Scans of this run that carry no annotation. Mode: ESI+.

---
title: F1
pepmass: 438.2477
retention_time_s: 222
productMz: [72.087,119.054,129.143,146.169,147.049,148.052,203.122,204.106,205.109,218.122,221.132,274.195,275.178,276.182,292.205,293.208,438.242]
I: [3,8,2,2,100,10,5,64,9,4,6,4,17,3,35,7,8]

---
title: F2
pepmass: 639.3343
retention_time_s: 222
productMz: [116.075,120.086,218.106,236.117,251.143,263.142,264.146,265.157,269.153,279.138,293.153,295.169,297.147,313.179,323.163,331.190,341.173,359.184,440.220,470.230,555.283,585.293]
I: [31,22,25,24,19,100,17,35,15,30,36,68,16,57,50,46,34,21,24,27,14,18]

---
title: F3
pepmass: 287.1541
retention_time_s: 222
productMz: [107.055,108.049,147.048,156.016,157.086,206.123,213.115,215.129,216.132,287.150]
I: [2,2,3,1,2,4,2,68,5,100]

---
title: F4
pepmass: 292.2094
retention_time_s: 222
productMz: [81.075,91.060,95.089,99.049,107.057,119.056,123.123,137.060,147.049,151.117,166.090,167.095,204.107,205.110,206.120,215.136]
I: [6,6,7,5,10,12,8,5,100,7,15,4,38,4,7,4]

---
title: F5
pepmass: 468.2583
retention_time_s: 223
productMz: [117.039,119.054,145.033,147.048,148.051,149.064,177.059,178.062,204.106,205.108,206.120,221.133,233.132,234.116,251.142,274.195,275.178,292.205,293.209,305.191,322.215,323.217]
I: [3,4,26,42,4,3,100,12,35,5,5,5,4,27,4,3,10,28,5,6,22,6]

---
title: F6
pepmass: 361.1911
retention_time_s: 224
productMz: [86.103,110.073,120.086,130.072,131.089,132.087,136.079,137.063,144.085,159.097,161.099,170.065,171.062,175.118,199.185,219.153,231.122,235.112,289.166,290.168,303.179,361.186]
I: [5,3,6,9,2,3,2,5,3,11,2,7,2,3,3,2,2,3,100,9,3,77]

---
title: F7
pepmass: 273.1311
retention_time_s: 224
productMz: [84.086,107.053,119.091,120.086,121.103,134.063,146.064,148.077,159.068,162.059,163.066,180.087,191.071]
I: [22,4,2,4,3,7,3,3,4,100,4,3,2]

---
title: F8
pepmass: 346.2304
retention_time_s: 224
productMz: [81.075,85.034,86.102,95.090,97.105,110.076,111.121,120.085,121.107,133.106,139.117,144.105,149.102,159.123,162.026,224.116,241.147,242.126,242.149,267.112,285.118,288.128]
I: [10,73,8,15,17,15,10,10,12,9,42,20,11,9,11,10,100,22,13,10,11,10]

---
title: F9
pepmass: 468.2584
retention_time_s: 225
productMz: [119.053,145.033,147.049,148.052,177.059,178.062,204.106,205.110,206.120,233.132,234.116,235.122,251.142,275.178,292.206,293.209,304.205,305.190,322.215,323.219,465.267,468.252]
I: [4,26,49,4,100,14,31,5,4,4,33,6,4,9,23,5,4,8,24,6,4,12]

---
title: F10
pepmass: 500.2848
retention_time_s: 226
productMz: [120.086,132.071,137.064,145.032,148.009,177.059,178.062,234.116,235.119,236.132,245.154,273.149,305.191,307.208,317.141,322.215,323.221,324.230,442.153,480.312,483.253,498.265]
I: [5,6,7,23,27,100,13,37,8,15,14,5,11,5,8,28,6,22,6,5,7,16]

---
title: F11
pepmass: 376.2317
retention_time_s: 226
productMz: [70.071,86.103,98.065,110.076,120.086,166.092,180.108,183.153,211.149,217.138,229.159,230.163,245.133,263.143,264.145,303.144,304.147]
I: [34,11,4,3,23,7,2,8,3,5,22,2,3,100,13,16,2]

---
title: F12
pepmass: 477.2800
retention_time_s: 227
productMz: [85.034,86.102,101.077,116.076,120.086,126.027,142.127,144.107,147.121,157.106,165.132,175.117,187.149,188.152,193.126,215.143,216.145,263.143,264.146,354.231,355.236,407.228]
I: [3,7,3,33,44,9,3,3,10,3,3,9,100,11,10,30,5,32,7,17,4,5]

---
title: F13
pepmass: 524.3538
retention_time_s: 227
productMz: [70.072,169.138,170.141,197.132,198.136,229.159,230.162,268.205,278.190,296.201,297.203,328.226,425.278]
I: [9,30,3,56,6,100,14,2,3,10,3,4,3]

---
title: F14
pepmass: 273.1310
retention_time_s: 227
productMz: [81.077,84.085,91.059,107.053,109.070,110.077,120.086,130.069,131.088,145.110,157.107,162.060,163.065,183.096,185.075,186.078,193.127,229.100,257.096,271.120]
I: [7,30,6,5,6,15,17,5,10,6,5,100,8,5,6,5,6,7,7,6]

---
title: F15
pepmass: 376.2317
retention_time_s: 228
productMz: [70.072,86.102,98.066,120.086,121.089,166.091,183.154,211.148,217.138,219.151,229.158,263.143,264.145,303.143,314.072,376.226]
I: [37,12,3,27,3,4,9,4,4,2,17,100,13,3,3,4]

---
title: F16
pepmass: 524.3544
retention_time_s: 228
productMz: [70.071,72.087,137.064,145.033,169.138,170.141,177.059,178.062,197.133,198.136,229.158,230.162,248.132,250.147,257.015,265.158,267.174,268.178,296.200,328.086,328.227,345.115]
I: [6,3,7,17,25,3,100,10,46,6,83,10,9,16,8,5,39,6,9,4,3,7]

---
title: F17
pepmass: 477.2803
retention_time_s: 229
productMz: [85.035,86.101,101.075,116.076,120.086,121.087,126.026,142.128,143.123,147.118,175.118,187.148,188.152,193.126,215.142,216.145,221.133,263.143,264.146,354.232,375.102,407.227]
I: [3,5,3,35,39,6,5,5,3,3,3,100,11,3,27,3,4,33,6,10,2,3]

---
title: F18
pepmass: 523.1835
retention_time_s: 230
productMz: [72.088,117.039,137.065,145.033,146.037,169.139,177.059,178.062,179.072,197.132,229.159,248.132,250.147,251.151,257.015,265.158,267.173,268.176,328.088,345.115,523.178]
I: [2,2,9,24,2,5,100,12,2,7,14,9,15,3,8,5,30,6,4,6,3]

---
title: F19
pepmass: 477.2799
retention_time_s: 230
productMz: [86.102,101.076,116.076,120.085,121.089,126.026,130.053,132.106,133.105,142.127,143.123,151.119,175.117,187.148,188.152,193.127,215.142,216.148,229.157,263.143,264.147,354.233]
I: [6,3,32,47,6,4,6,5,4,5,4,3,4,100,13,3,26,5,3,33,8,7]

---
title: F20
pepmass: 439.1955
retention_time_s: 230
productMz: [137.064,145.032,147.049,177.059,201.058,202.061,204.106,206.123,244.062,256.066,265.088,275.179,292.203,293.079,297.116,323.097,324.100,351.088,380.114,422.163,423.162,439.191]
I: [100,21,79,60,46,13,56,18,14,24,22,19,39,13,25,27,15,20,28,91,14,31]

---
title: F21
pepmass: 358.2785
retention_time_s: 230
productMz: [74.032,85.034,86.103,87.107,96.050,105.075,109.106,110.075,116.076,119.089,120.085,130.089,132.102,133.108,147.120,162.059,197.126,199.185,204.070,227.112,227.181,245.191]
I: [6,7,100,7,12,9,8,7,7,7,8,10,8,5,6,7,6,61,7,5,7,18]

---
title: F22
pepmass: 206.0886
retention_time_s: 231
productMz: [118.070,128.054,129.056,132.049,146.065,147.068]
I: [3,35,3,12,100,7]

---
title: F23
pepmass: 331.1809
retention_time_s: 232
productMz: [109.106,119.090,131.090,137.101,145.106,155.090,157.104,159.119,171.121,211.152,239.184,241.160,241.198,251.182,259.155,259.213,260.156,261.161,269.191,287.204,315.198,331.176]
I: [4,4,3,4,3,4,3,3,3,6,3,3,7,4,100,3,9,4,13,10,3,82]

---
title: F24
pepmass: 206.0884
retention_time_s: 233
productMz: [118.070,128.054,129.055,132.049,146.065,147.068]
I: [4,36,4,14,100,6]

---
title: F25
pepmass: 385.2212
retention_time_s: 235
productMz: [72.088,86.100,107.055,108.057,120.086,121.070,124.080,126.097,149.064,177.057,180.107,181.109,220.137,221.140,237.164,238.167,303.174]
I: [5,2,27,3,2,3,5,4,8,3,100,10,67,10,34,4,3]

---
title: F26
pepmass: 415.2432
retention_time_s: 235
productMz: [70.071,86.102,116.075,120.087,130.070,131.091,132.086,142.071,159.096,160.098,170.064,171.067,183.154,229.158,230.162,231.166,239.139,240.162,259.171,398.210,413.254,415.239]
I: [12,7,9,4,24,5,12,5,70,9,100,17,5,86,12,4,9,4,7,7,10,5]

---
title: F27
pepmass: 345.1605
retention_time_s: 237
productMz: [95.091,107.091,110.077,116.076,135.123,137.064,145.105,149.099,159.097,166.086,177.063,184.101,215.095,215.129,221.131,273.134,274.140,287.150,309.093,327.103,329.198,345.156]
I: [4,3,2,3,2,2,4,5,4,2,2,2,3,4,4,100,9,15,3,3,3,94]

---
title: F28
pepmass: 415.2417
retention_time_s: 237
productMz: [70.072,72.087,86.102,100.081,107.055,130.071,137.064,138.068,149.064,159.096,170.064,179.075,220.137,221.140,229.159,237.163,238.166,250.147,251.151,259.168,267.174,268.176]
I: [3,7,4,4,28,3,78,7,14,14,9,12,100,18,11,71,8,93,14,6,63,9]

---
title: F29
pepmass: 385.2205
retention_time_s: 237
productMz: [105.077,107.054,107.090,109.107,116.074,120.086,121.067,121.096,123.085,124.081,126.094,138.097,147.050,149.065,159.121,180.106,181.107,199.150,220.138,221.136,237.164,383.207]
I: [3,13,3,2,2,5,3,3,4,4,4,5,3,4,6,100,11,2,22,3,16,2]

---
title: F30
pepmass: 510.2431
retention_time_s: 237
productMz: [126.027,137.066,148.008,157.993,177.060,184.076,188.040,215.133,255.116,260.058,273.172,313.202,318.102,323.094,331.213,332.215,357.227,358.228,376.140,394.149,434.187,510.236]
I: [5,5,7,8,5,12,11,12,6,13,20,9,7,6,23,5,50,11,11,5,13,100]

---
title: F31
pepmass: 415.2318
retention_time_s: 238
productMz: [72.087,107.054,108.058,137.064,138.068,149.064,178.091,179.075,220.137,221.140,237.163,238.167,250.147,251.150,267.174,268.177]
I: [12,33,2,82,8,13,2,14,100,16,55,9,83,14,49,7]

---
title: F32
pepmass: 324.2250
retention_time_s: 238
productMz: [84.050,86.102,91.060,93.075,98.102,105.075,107.054,109.070,119.092,130.055,131.090,132.106,133.106,134.107,147.083,147.122,149.101,151.080,151.118,157.107,175.115,193.125]
I: [10,28,23,13,17,36,11,16,9,36,42,14,100,9,12,33,36,25,12,11,23,18]

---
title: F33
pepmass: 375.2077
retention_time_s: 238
productMz: [120.085,245.138,303.181,304.184,305.185]
I: [3,2,100,14,2]

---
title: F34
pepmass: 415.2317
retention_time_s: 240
productMz: [72.087,107.054,108.058,137.064,138.067,149.065,178.090,179.074,220.137,221.140,237.164,238.167,250.148,251.151,267.174,268.177,415.226]
I: [13,34,3,83,8,11,2,12,100,16,48,8,76,13,45,7,8]

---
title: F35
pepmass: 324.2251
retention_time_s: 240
productMz: [81.077,83.056,86.102,91.060,93.076,105.075,109.070,119.091,130.056,131.090,132.089,132.107,133.106,134.108,147.084,147.122,149.100,151.081,151.116,157.106,175.116,193.126]
I: [11,10,58,25,18,69,22,35,28,59,17,18,100,12,10,45,42,17,14,19,34,23]

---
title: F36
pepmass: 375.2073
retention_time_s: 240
productMz: [120.086,125.065,133.106,135.122,136.125,195.141,303.181,304.186,305.188,317.190,375.202]
I: [3,2,2,8,2,4,100,14,3,3,93]

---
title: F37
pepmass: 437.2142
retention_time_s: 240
productMz: [81.076,107.054,110.076,117.075,120.087,130.057,145.030,145.104,147.047,147.121,159.125,177.059,213.166,219.141,245.159,258.188,275.179,276.137,287.171,416.143,422.173,435.234]
I: [23,24,28,26,31,24,25,24,41,36,25,100,39,31,70,61,28,29,44,24,31,40]

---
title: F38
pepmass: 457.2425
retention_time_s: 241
productMz: [107.054,110.077,126.096,130.092,137.065,143.122,144.107,148.117,149.065,177.056,187.148,192.109,206.121,207.124,250.151,251.144,267.175,291.173,292.157,309.187,310.191,454.236]
I: [22,10,35,8,14,10,28,9,7,9,17,7,100,12,9,30,9,14,17,52,7,7]

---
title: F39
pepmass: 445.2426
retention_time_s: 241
productMz: [72.087,137.065,138.068,179.075,250.148,251.151,267.174,268.177]
I: [6,68,7,13,100,17,70,12]

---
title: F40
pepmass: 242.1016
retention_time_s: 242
productMz: [94.046,122.040,137.064,138.067,150.072,160.997,165.042,170.055,174.047,179.006,180.011,193.018,197.016,198.021,205.090,210.025,211.031,211.079,215.026,229.090,238.021,242.101]
I: [5,16,100,9,8,19,4,3,4,36,6,4,39,6,3,4,7,9,19,14,5,5]

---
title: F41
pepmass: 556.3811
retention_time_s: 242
productMz: [70.071,86.102,136.043,183.153,184.079,184.157,187.147,211.148,212.151,215.144,233.154,234.157,294.185,311.179,312.196,313.197,324.230,346.236,425.279,426.282,443.289,444.291]
I: [10,14,9,94,5,11,6,100,15,15,33,5,6,5,28,4,15,5,17,4,46,10]

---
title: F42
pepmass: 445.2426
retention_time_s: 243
productMz: [72.087,137.064,138.068,179.075,250.148,251.151,267.174,268.177,445.236]
I: [7,77,7,14,100,17,64,11,6]

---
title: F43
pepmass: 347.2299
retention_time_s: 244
productMz: [107.090,119.090,131.091,133.106,143.090,145.105,147.122,157.105,159.121,161.137,171.121,173.137,183.121,203.111,217.126,253.198,254.207,265.199,273.171,311.204,329.214,345.190]
I: [17,23,29,23,23,48,33,32,62,41,33,26,21,25,20,22,22,19,100,35,42,69]

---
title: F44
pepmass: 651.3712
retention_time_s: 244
productMz: [116.076,212.132,229.159,261.164,264.127,282.137,311.179,339.173,341.189,342.193,359.200,360.202,369.184,377.210,387.194,388.197,405.205,452.257,482.268,500.277,567.320,597.330]
I: [15,18,28,17,61,38,46,37,61,15,100,24,46,40,66,19,27,28,30,30,14,19]

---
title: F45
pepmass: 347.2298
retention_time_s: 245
productMz: [105.074,121.106,145.104,147.120,151.080,157.106,159.121,161.137,201.095,215.128,253.197,273.171,274.173,329.213,345.191]
I: [2,2,3,2,2,2,5,2,2,2,2,100,15,4,76]

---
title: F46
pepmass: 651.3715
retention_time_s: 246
productMz: [116.076,212.132,229.159,261.164,264.127,282.137,311.179,339.174,341.189,342.193,359.200,360.203,369.184,377.210,387.194,388.198,405.205,452.258,482.268,500.279,567.319,597.330]
I: [16,19,27,19,63,43,53,41,71,15,100,24,50,41,68,18,27,32,37,32,16,20]

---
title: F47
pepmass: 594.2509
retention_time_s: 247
productMz: [126.027,199.152,208.068,209.137,227.147,229.163,253.162,317.230,318.233,335.240,336.243,352.161,353.249,354.254,378.175,460.253,461.257,462.259,478.265,479.267,480.266,496.275]
I: [21,4,26,7,18,5,10,14,4,83,21,7,22,6,6,66,20,6,100,33,9,5]

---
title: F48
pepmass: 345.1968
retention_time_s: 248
productMz: [273.171,274.174]
I: [100,13]

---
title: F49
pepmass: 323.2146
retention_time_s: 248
productMz: [59.057,73.036,85.070,103.081,105.047,107.055,130.078,131.075,132.081,133.107,136.074,146.066,148.082,149.084,150.086,166.089,167.093,172.044,194.085,195.088,220.173,278.085]
I: [6,5,10,32,4,3,4,100,6,5,4,5,9,11,5,4,10,5,5,6,5,3]

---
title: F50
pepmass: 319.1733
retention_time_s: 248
productMz: [106.070,108.085,120.086,124.080,131.077,132.085,134.065,135.072,136.080,148.080,149.086,166.091,167.094,176.075,177.080,178.090,194.085,195.089,231.154,259.150,273.164]
I: [8,2,3,4,2,5,22,7,4,100,13,67,5,17,3,2,73,6,3,4,3]

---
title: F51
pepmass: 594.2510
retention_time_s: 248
productMz: [126.027,159.120,199.152,208.068,209.136,213.168,227.147,227.183,241.198,319.245,335.240,337.256,338.259,352.160,353.251,460.254,462.269,463.272,464.271,478.265,479.268,480.279]
I: [17,4,5,13,6,5,13,4,3,14,10,43,8,3,3,9,100,22,4,15,4,11]

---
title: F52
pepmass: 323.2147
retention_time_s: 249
productMz: [59.057,73.036,81.073,85.071,86.103,93.075,95.090,99.086,103.081,105.075,117.096,119.090,131.075,132.076,133.107,143.088,145.107,147.120,149.087,167.095,189.115,252.105]
I: [10,6,2,6,3,4,2,3,25,4,3,4,100,5,2,2,6,4,4,3,3,2]

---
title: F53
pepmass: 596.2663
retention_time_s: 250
productMz: [126.027,159.122,199.152,208.068,209.137,213.168,227.147,227.183,241.199,319.245,320.248,335.240,337.256,338.259,352.161,460.254,462.269,463.273,464.271,478.265,480.280,481.284]
I: [14,4,5,11,5,6,13,5,3,14,4,3,47,14,3,2,100,31,8,4,8,3]

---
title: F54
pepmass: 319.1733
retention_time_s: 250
productMz: [105.075,106.070,110.077,120.086,124.082,131.075,133.105,134.064,135.073,136.078,143.090,145.106,147.121,148.080,149.086,157.106,166.091,167.095,176.074,194.085,195.088,259.146]
I: [4,9,4,8,6,20,5,27,9,8,4,7,5,100,10,4,66,6,21,65,6,4]

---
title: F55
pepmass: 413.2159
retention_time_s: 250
productMz: [70.071,117.039,119.054,120.086,121.089,137.064,145.033,146.036,147.049,148.053,149.064,175.123,177.059,178.063,185.097,213.089,220.138,235.112,237.165,250.146,267.175,305.161]
I: [2,7,5,19,3,5,40,5,33,5,7,3,100,16,3,4,15,3,13,8,11,2]

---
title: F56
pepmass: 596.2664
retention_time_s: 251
productMz: [126.027,159.122,185.137,199.152,208.068,209.136,211.152,213.168,227.147,227.184,229.162,241.199,295.210,319.245,320.249,337.256,338.258,352.161,462.270,463.273,464.270,480.279]
I: [18,4,3,7,13,7,3,7,14,6,2,4,3,17,4,51,14,3,100,31,7,8]

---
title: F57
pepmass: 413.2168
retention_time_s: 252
productMz: [70.072,117.038,119.054,120.086,121.088,145.033,146.037,147.050,149.065,158.098,175.123,177.059,178.062,185.096,213.092,220.138,235.111,237.163,250.147,263.110,267.172,305.163]
I: [4,6,3,37,4,40,5,23,7,5,6,100,10,4,5,9,9,12,4,3,5,5]

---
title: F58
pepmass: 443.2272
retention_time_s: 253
productMz: [117.038,137.064,145.033,146.036,149.064,177.059,178.062,250.148,251.151,267.174,268.178]
I: [5,5,36,3,5,100,13,14,2,20,4]

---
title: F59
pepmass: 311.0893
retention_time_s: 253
productMz: [92.055,108.050,110.066,125.063,127.055,141.058,154.065,155.073,156.016,156.082,157.084,173.064,218.027,230.084,245.107]
I: [21,37,3,3,3,4,11,9,44,100,6,7,9,4,14]

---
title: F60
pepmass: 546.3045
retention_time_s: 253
productMz: [86.102,108.016,116.075,126.027,130.056,152.042,166.057,178.091,179.098,180.037,198.047,207.071,229.157,238.078,239.083,240.074,291.175,292.176,296.119,319.169]
I: [2,12,8,8,2,19,13,37,4,24,3,3,3,100,11,5,23,5,2,13]

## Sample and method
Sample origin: Mus musculus
Instrument: impact
Method: LC-MS C18 positive ESI, maXis Impact
Infection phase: post
Treatment: Trypanosoma cruzi infection (CL+Luc)
Latitude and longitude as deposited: 32.84 N, 117.26 W
Material: feces
Time: day 21 post-infection
Extract: 50% methanol
Health: Chagas disease (infected)
